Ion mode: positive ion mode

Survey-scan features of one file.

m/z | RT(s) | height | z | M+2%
636.647 | 948 | 2.8e1 | - | -
610.618 | 948 | 2.6e1 | - | -
101.510 | 948 | 1.8e1 | - | -
511.512 | 948 | 1.7e1 | - | -
558.497 | 948 | 1.6e1 | - | -
513.516 | 948 | 1.2e1 | - | -
215.130 | 948 | 1.1e1 | - | -
102.082 | 948 | 9.1e0 | - | -
613.654 | 948 | 5.1e0 | - | -
604.586 | 949 | 3.2e1 | - | -
616.586 | 949 | 2.9e1 | - | -
512.516 | 949 | 2.0e1 | - | -
621.623 | 949 | 1.8e1 | - | -
149.027 | 949 | 1.2e1 | - | -
101.966 | 949 | 1.0e1 | - | -
630.612 | 950 | 2.8e1 | - | -
655.594 | 950 | 8.1e0 | - | -
582.598 | 950 | 3.0e1 | - | -
927.237 | 950 | 1.8e1 | - | -
521.496 | 950 | 1.2e1 | - | -
482.462 | 951 | 1.9e1 | - | -
728.692 | 951 | 9.5e0 | - | -
568.458 | 951 | 9.4e0 | - | -
536.520 | 951 | 3.4e1 | - | -
548.513 | 951 | 2.8e1 | - | -
547.497 | 951 | 1.7e1 | - | -
523.505 | 951 | 1.1e1 | - | -
632.616 | 952 | 3.6e1 | - | -
660.639 | 952 | 2.7e1 | - | -
510.507 | 952 | 2.4e1 | - | -
114.016 | 952 | 1.4e1 | - | -
215.129 | 952 | 9.1e0 | - | -
526.526 | 952 | 2.7e1 | - | -
638.668 | 952 | 2.7e1 | - | -
102.129 | 952 | 2.3e1 | - | -
586.536 | 952 | 2.0e1 | - | -
484.498 | 952 | 1.3e1 | - | -
590.570 | 953 | 3.7e1 | - | -
624.646 | 953 | 2.8e1 | - | -
551.530 | 953 | 2.1e1 | - | -
562.548 | 953 | 3.6e1 | - | -
538.538 | 953 | 3.6e1 | - | -
553.556 | 953 | 2.4e1 | - | -
575.531 | 953 | 2.2e1 | - | -
384.352 | 953 | 1.6e1 | - | -
684.646 | 953 | 1.3e1 | - | -
185.994 | 953 | 9.6e0 | - | -
113.015 | 954 | 3.2e1 | - | -
534.503 | 954 | 3.0e1 | - | -
649.650 | 954 | 2.6e1 | - | -
656.611 | 954 | 1.9e1 | - | -
500.502 | 954 | 1.5e1 | - | -
497.485 | 954 | 1.0e1 | - | -
149.026 | 954 | 9.1e0 | - | -
607.598 | 954 | 2.4e1 | - | -
676.672 | 954 | 1.8e1 | - | -
182.195 | 954 | 1.7e1 | - | -
339.350 | 954 | 1.5e1 | - | -
928.267 | 954 | 1.3e1 | - | -
703.694 | 954 | 9.1e0 | - | -
582.610 | 955 | 3.0e1 | - | -
650.657 | 955 | 2.8e1 | - | -
602.579 | 955 | 2.4e1 | - | -
140.961 | 955 | 1.3e1 | - | -
146.983 | 955 | 3.4e1 | - | -
714.680 | 955 | 1.7e1 | - | -
730.740 | 955 | 1.0e1 | - | -
407.337 | 955 | 8.9e0 | - | -
602.563 | 956 | 3.0e1 | - | -
662.662 | 956 | 2.8e1 | - | -
668.636 | 956 | 1.6e1 | - | -
100.959 | 956 | 9.1e0 | - | -
141.985 | 956 | 3.5e1 | - | -
595.606 | 956 | 2.4e1 | - | -
563.534 | 956 | 2.1e1 | - | -
138.980 | 956 | 1.4e1 | - | -
795.533 | 956 | 6.1e0 | - | -
548.521 | 957 | 2.7e1 | - | -
555.573 | 957 | 1.7e1 | - | -
657.615 | 957 | 1.1e1 | - | -
523.499 | 957 | 1.2e1 | - | -
667.694 | 957 | 8.1e0 | - | -
550.543 | 958 | 3.8e1 | - | -
565.545 | 958 | 2.5e1 | - | -
674.653 | 958 | 1.9e1 | - | -
542.577 | 958 | 1.4e1 | - | -
170.092 | 958 | 9.1e0 | - | -
596.607 | 958 | 3.5e1 | - | -
632.606 | 958 | 3.1e1 | - | -
406.340 | 958 | 2.6e1 | - | -
652.687 | 958 | 2.4e1 | - | -
674.670 | 958 | 2.1e1 | - | -
470.471 | 958 | 1.1e1 | - | -
624.641 | 959 | 3.6e1 | - | -
648.656 | 959 | 3.2e1 | - | -
114.017 | 959 | 1.2e1 | - | -
115.963 | 959 | 1.0e1 | - | -
510.506 | 959 | 2.9e1 | - | -
548.528 | 959 | 2.8e1 | - | -
659.645 | 959 | 1.4e1 | - | -
714.672 | 959 | 1.1e1 | - | -
588.553 | 960 | 3.4e1 | - | -
602.571 | 960 | 2.6e1 | - | -
586.555 | 960 | 1.7e1 | - | -
584.602 | 960 | 1.6e1 | - | -
110.021 | 960 | 1.6e1 | - | -
689.660 | 960 | 1.5e1 | - | -
650.665 | 960 | 3.2e1 | - | -
539.535 | 960 | 2.6e1 | - | -
512.530 | 960 | 2.4e1 | - | -
638.658 | 960 | 2.3e1 | - | -
680.672 | 960 | 2.0e1 | - | -
700.661 | 960 | 1.9e1 | - | -
600.550 | 960 | 1.6e1 | - | -
562.539 | 961 | 3.4e1 | - | -
610.631 | 961 | 3.0e1 | - | -
522.509 | 961 | 2.6e1 | - | -
614.550 | 961 | 1.7e1 | - | -
482.477 | 961 | 1.6e1 | - | -
506.468 | 961 | 1.5e1 | - | -
112.089 | 961 | 1.1e1 | - | -
752.529 | 961 | 6.1e0 | - | -
618.597 | 962 | 3.6e1 | - | -
536.524 | 962 | 3.5e1 | - | -
582.591 | 962 | 3.4e1 | - | -
526.542 | 962 | 3.1e1 | - | -
553.550 | 962 | 2.3e1 | - | -
514.536 | 962 | 1.5e1 | - | -
414.261 | 962 | 4.1e0 | - | -
628.584 | 963 | 1.9e1 | - | -
558.512 | 963 | 1.5e1 | - | -
704.706 | 963 | 1.5e1 | - | -
395.232 | 963 | 8.1e0 | - | -
472.502 | 963 | 6.1e0 | - | -
646.630 | 963 | 3.2e1 | - | -
579.568 | 963 | 2.8e1 | - | -
560.526 | 963 | 2.0e1 | - | -
665.654 | 963 | 2.0e1 | - | -
575.546 | 963 | 1.5e1 | - | -
927.255 | 963 | 1.5e1 | - | -
688.689 | 963 | 1.4e1 | - | -
732.713 | 963 | 1.1e1 | - | -
629.597 | 963 | 9.2e0 | - | -
284.912 | 964 | 2.5e1 | - | -
657.613 | 964 | 1.4e1 | - | -
673.658 | 964 | 1.1e1 | - | -
391.281 | 964 | 9.1e0 | - | -
284.922 | 964 | 2.8e1 | - | -
616.584 | 964 | 2.8e1 | - | -
623.645 | 964 | 2.4e1 | - | -
621.630 | 964 | 2.4e1 | - | -
690.675 | 964 | 1.7e1 | - | -
677.681 | 964 | 1.5e1 | - | -
165.991 | 964 | 8.1e0 | - | -
589.553 | 965 | 2.6e1 | - | -
182.190 | 965 | 2.3e1 | - | -
273.175 | 965 | 2.3e1 | - | -
600.560 | 965 | 1.8e1 | - | -
686.651 | 965 | 1.7e1 | - | -
223.990 | 965 | 2.6e1 | - | -
593.581 | 965 | 2.5e1 | - | -
145.955 | 965 | 1.7e1 | - | -
182.194 | 965 | 1.6e1 | - | -
715.214 | 965 | 1.4e1 | - | -
602.565 | 966 | 2.7e1 | - | -
656.620 | 966 | 1.6e1 | - | -
637.663 | 966 | 1.4e1 | - | -
241.885 | 966 | 1.1e1 | - | -
182.965 | 966 | 3.7e1 | - | -
650.651 | 966 | 3.5e1 | - | -
141.000 | 966 | 3.0e1 | - | -
619.601 | 966 | 2.6e1 | - | -
526.533 | 966 | 2.5e1 | - | -
680.715 | 966 | 1.5e1 | - | -
406.333 | 967 | 2.4e1 | - | -
927.267 | 967 | 2.1e1 | - | -
284.292 | 967 | 1.4e1 | - | -
105.959 | 967 | 1.1e1 | - | -
617.584 | 967 | 2.7e1 | - | -
510.513 | 967 | 2.7e1 | - | -
562.545 | 967 | 2.5e1 | - | -
112.517 | 967 | 2.5e1 | - | -
588.563 | 967 | 2.1e1 | - | -
115.966 | 967 | 1.4e1 | - | -
644.618 | 968 | 2.7e1 | - | -
113.018 | 968 | 2.6e1 | - | -
339.347 | 968 | 2.5e1 | - | -
223.996 | 968 | 2.4e1 | - | -
520.503 | 968 | 1.6e1 | - | -
110.022 | 968 | 1.0e1 | - | -
670.639 | 968 | 1.0e1 | - | -
185.112 | 968 | 7.3e0 | - | -
780.746 | 968 | 5.1e0 | - | -
245.886 | 968 | 1.8e1 | - | -
581.592 | 969 | 2.3e1 | - | -
542.555 | 969 | 1.8e1 | - | -
113.016 | 969 | 2.4e1 | - | -
586.549 | 969 | 1.9e1 | - | -
527.548 | 969 | 1.7e1 | - | -
544.482 | 969 | 1.1e1 | - | -
124.086 | 969 | 9.9e0 | - | -
554.563 | 970 | 3.6e1 | - | -
646.620 | 970 | 3.4e1 | - | -
618.605 | 970 | 3.2e1 | - | -
660.642 | 970 | 2.1e1 | - | -
643.590 | 970 | 1.9e1 | - | -
497.485 | 970 | 1.5e1 | - | -
571.477 | 970 | 1.2e1 | - | -
142.994 | 970 | 9.7e0 | - | -
610.633 | 970 | 3.0e1 | - | -
141.987 | 970 | 2.4e1 | - | -
413.281 | 970 | 2.2e1 | - | -
443.340 | 970 | 1.8e1 | - | -
494.484 | 970 | 1.3e1 | - | -
514.532 | 970 | 1.3e1 | - | -
579.562 | 971 | 2.9e1 | - | -
273.170 | 971 | 2.5e1 | - | -
686.666 | 971 | 2.1e1 | - | -
547.504 | 971 | 1.9e1 | - | -
700.674 | 971 | 1.4e1 | - | -
568.583 | 971 | 3.7e1 | - | -
648.634 | 971 | 3.1e1 | - | -
601.545 | 971 | 2.0e1 | - | -
572.528 | 971 | 1.8e1 | - | -
215.125 | 971 | 1.5e1 | - | -
115.968 | 971 | 1.1e1 | - | -
141.955 | 972 | 1.4e1 | - | -
714.711 | 972 | 1.3e1 | - | -
679.621 | 972 | 8.6e0 | - | -
582.603 | 972 | 3.5e1 | - | -
145.961 | 972 | 1.9e1 | - | -
557.477 | 972 | 1.3e1 | - | -
703.671 | 972 | 1.1e1 | - | -
243.894 | 973 | 3.2e1 | - | -
102.129 | 973 | 3.2e1 | - | -
561.523 | 973 | 1.7e1 | - | -
506.481 | 973 | 1.7e1 | - | -
692.681 | 973 | 2.0e1 | - | -
112.516 | 973 | 1.7e1 | - | -
680.693 | 973 | 1.7e1 | - | -
339.353 | 973 | 1.7e1 | - | -
286.913 | 973 | 9.1e0 | - | -
569.579 | 974 | 2.2e1 | - | -
498.507 | 974 | 1.6e1 | - | -
538.542 | 974 | 3.6e1 | - | -
496.493 | 974 | 2.2e1 | - | -
674.645 | 974 | 2.2e1 | - | -
539.555 | 974 | 1.3e1 | - | -
142.098 | 974 | 9.7e0 | - | -
493.462 | 974 | 9.1e0 | - | -
576.547 | 975 | 3.1e1 | - | -
549.524 | 975 | 2.4e1 | - | -
182.964 | 975 | 2.3e1 | - | -
113.015 | 975 | 1.7e1 | - | -
645.609 | 975 | 1.6e1 | - | -
927.250 | 975 | 1.6e1 | - | -
112.087 | 975 | 9.1e0 | - | -
497.483 | 975 | 7.8e0 | - | -
632.615 | 975 | 3.3e1 | - | -
186.983 | 975 | 2.0e1 | - | -
586.534 | 975 | 1.5e1 | - | -
533.481 | 975 | 1.5e1 | - | -
629.607 | 975 | 1.4e1 | - | -
182.969 | 976 | 2.5e1 | - | -
510.500 | 976 | 2.4e1 | - | -
563.544 | 976 | 2.3e1 | - | -
588.545 | 976 | 2.2e1 | - | -
359.251 | 976 | 8.1e0 | - | -
626.585 | 976 | 1.8e1 | - | -
105.954 | 976 | 1.3e1 | - | -
527.550 | 976 | 1.1e1 | - | -
593.585 | 977 | 3.0e1 | - | -
536.524 | 977 | 2.7e1 | - | -
591.566 | 977 | 3.4e1 | - | -
617.574 | 977 | 2.1e1 | - | -
575.534 | 977 | 1.3e1 | - | -
663.456 | 977 | 8.1e0 | - | -
628.596 | 978 | 2.3e1 | - | -
560.528 | 978 | 2.2e1 | - | -
245.883 | 978 | 1.8e1 | - | -
561.505 | 978 | 1.6e1 | - | -
286.914 | 978 | 5.1e0 | - | -
634.638 | 978 | 3.6e1 | - | -
618.596 | 978 | 3.4e1 | 1 | -
672.628 | 978 | 2.0e1 | - | -
670.624 | 978 | 1.7e1 | - | -
399.311 | 978 | 1.5e1 | - | -
476.415 | 978 | 6.1e0 | - | -
143.964 | 979 | 3.5e1 | - | -
100.013 | 979 | 1.5e1 | - | -
642.596 | 979 | 1.4e1 | - | -
149.025 | 979 | 1.4e1 | - | -
626.666 | 979 | 1.4e1 | - | -
514.551 | 979 | 1.2e1 | - | -
110.020 | 979 | 9.9e0 | - | -
565.546 | 979 | 2.7e1 | - | -
635.619 | 979 | 2.6e1 | - | -
406.324 | 979 | 2.2e1 | - | -
548.524 | 979 | 2.1e1 | - | -
512.528 | 979 | 1.9e1 | - | -
393.306 | 979 | 6.1e0 | - | -
141.984 | 980 | 2.8e1 | - | -
627.558 | 980 | 1.5e1 | - | -
573.507 | 980 | 1.4e1 | - | -
157.091 | 980 | 9.1e0 | - | -
582.602 | 980 | 3.0e1 | - | -
522.507 | 980 | 2.2e1 | - | -
633.615 | 980 | 2.2e1 | - | -
671.620 | 980 | 1.5e1 | - | -
284.920 | 980 | 1.2e1 | - | -
243.889 | 981 | 3.5e1 | - | -
646.635 | 981 | 3.3e1 | - | -
634.627 | 981 | 3.2e1 | - | -
549.515 | 981 | 1.7e1 | - | -
453.790 | 981 | 1.6e1 | - | -
570.472 | 981 | 1.3e1 | - | -
556.584 | 981 | 1.2e1 | - | -
575.417 | 981 | 7.3e0 | - | -
592.585 | 982 | 3.4e1 | - | -
644.625 | 982 | 2.2e1 | - | -
627.191 | 982 | 1.8e1 | - | -
668.621 | 982 | 1.3e1 | - | -
113.019 | 982 | 1.1e1 | - | -
339.355 | 982 | 2.3e1 | - | -
638.221 | 983 | 3.7e1 | - | -
644.612 | 983 | 2.9e1 | - | -
494.473 | 983 | 1.2e1 | - | -
146.981 | 983 | 3.8e1 | - | -
182.196 | 983 | 2.5e1 | - | -
406.339 | 983 | 1.4e1 | - | -
699.609 | 983 | 1.2e1 | - | -
157.086 | 983 | 1.0e1 | - | -
617.153 | 983 | 9.1e0 | - | -
553.556 | 984 | 2.2e1 | - | -
642.581 | 984 | 2.4e1 | - | -
640.225 | 984 | 2.3e1 | - | -
575.533 | 984 | 2.0e1 | - | -
692.687 | 984 | 1.7e1 | - | -
678.689 | 984 | 1.7e1 | - | -
571.488 | 984 | 1.5e1 | - | -
721.384 | 984 | 1.3e1 | - | -
788.615 | 984 | 8.1e0 | - | -
524.513 | 985 | 2.6e1 | - | -
615.151 | 985 | 2.0e1 | - | -
604.593 | 985 | 3.0e1 | - | -
540.551 | 985 | 2.8e1 | - | -
579.566 | 985 | 2.7e1 | - | -
525.523 | 985 | 1.5e1 | - | -
453.785 | 985 | 1.4e1 | - | -
129.992 | 985 | 1.3e1 | - | -
544.478 | 985 | 1.0e1 | - | -
286.910 | 985 | 6.1e0 | - | -
590.569 | 986 | 3.0e1 | - | -
550.538 | 986 | 2.9e1 | - | -
607.602 | 986 | 2.7e1 | - | -
140.996 | 986 | 2.5e1 | - | -
602.572 | 986 | 2.4e1 | - | -
688.699 | 986 | 1.4e1 | - | -
578.559 | 986 | 3.4e1 | - | -
105.957 | 986 | 2.0e1 | - | -
413.270 | 986 | 2.0e1 | - | -
522.501 | 986 | 1.8e1 | - | -
171.151 | 986 | 1.3e1 | - | -
552.562 | 987 | 3.7e1 | - | -
273.167 | 987 | 2.8e1 | - | -
538.524 | 987 | 2.7e1 | - | -
182.192 | 987 | 2.4e1 | - | -
182.965 | 987 | 2.0e1 | - | -
615.162 | 987 | 2.0e1 | - | -
186.989 | 987 | 1.8e1 | - | -
651.650 | 987 | 1.6e1 | - | -
675.650 | 987 | 1.4e1 | - | -
170.093 | 987 | 1.3e1 | - | -
496.460 | 987 | 1.2e1 | - | -
506.479 | 987 | 1.1e1 | - | -
102.092 | 987 | 1.0e1 | - | -
185.126 | 987 | 7.3e0 | - | -
626.210 | 987 | 2.6e1 | - | -
567.553 | 988 | 2.3e1 | - | -
609.629 | 988 | 2.3e1 | - | -
217.111 | 988 | 2.1e1 | - | -
215.134 | 988 | 1.8e1 | - | -
100.016 | 988 | 6.0e0 | - | -
613.188 | 988 | 3.1e1 | - | -
103.957 | 988 | 2.7e1 | - | -
568.578 | 988 | 2.7e1 | - | -
607.592 | 988 | 1.9e1 | - | -
546.515 | 988 | 1.6e1 | - | -
518.480 | 988 | 1.2e1 | - | -
528.567 | 988 | 9.1e0 | - | -
674.653 | 989 | 2.5e1 | - | -
629.577 | 989 | 1.9e1 | - | -
720.744 | 989 | 8.1e0 | - | -
149.931 | 989 | 7.8e0 | - | -
642.599 | 989 | 1.9e1 | - | -
512.510 | 989 | 1.8e1 | - | -
709.675 | 989 | 1.0e1 | - | -
646.623 | 990 | 3.3e1 | - | -
562.543 | 990 | 2.4e1 | - | -
100.510 | 990 | 2.0e1 | - | -
